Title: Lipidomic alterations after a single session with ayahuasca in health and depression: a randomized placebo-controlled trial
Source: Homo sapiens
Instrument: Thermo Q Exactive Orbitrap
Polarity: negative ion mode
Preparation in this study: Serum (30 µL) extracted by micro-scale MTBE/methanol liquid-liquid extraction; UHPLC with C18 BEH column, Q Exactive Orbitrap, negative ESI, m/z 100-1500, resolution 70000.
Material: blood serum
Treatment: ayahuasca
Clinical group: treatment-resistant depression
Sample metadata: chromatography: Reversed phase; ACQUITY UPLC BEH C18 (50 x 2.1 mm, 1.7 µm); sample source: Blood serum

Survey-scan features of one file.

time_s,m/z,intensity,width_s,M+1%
314,572.804,8.1e4,15,-
314,285.207,7.6e4,31,-
314,624.236,9.5e4,32,-
314,457.998,7.7e4,29,-
315,127.997,9.1e4,201,-
315,378.985,8.6e4,10,-
315,412.874,8.2e4,12,-
315,343.037,7.8e4,6,-
316,216.989,1.4e5,46,-
316,301.011,9.8e4,16,-
316,149.061,7.6e4,14,-
316,290.906,7.5e4,18,-
316,146.960,1.3e5,7,-
316,219.999,8.4e4,15,-
316,341.196,8.3e4,17,-
316,140.986,8.2e4,42,-
316,216.985,7.8e4,29,-
316,245.103,7.7e4,4,-
318,428.915,7.4e4,16,-
319,146.972,1.4e5,10,-
319,205.160,7.7e4,12,-
319,217.090,1.3e5,18,-
319,186.114,1.1e5,68,-
319,356.976,1.1e5,8,-
319,274.962,9.2e4,11,-
320,375.185,3.0e5,8,20
320,142.910,1.1e5,12,-
320,375.166,9.0e4,32,-
320,125.900,8.8e4,18,-
322,141.063,1.1e5,26,-
322,372.866,8.1e4,21,-
323,433.345,1.1e5,5,-
323,229.144,8.8e4,23,-
323,287.045,8.3e4,12,-
325,140.972,1.4e5,62,-
325,211.931,1.0e5,25,-
325,176.981,8.7e4,23,-
325,188.972,7.8e4,12,-
325,280.974,3.7e5,12,-
325,337.236,1.8e5,74,-
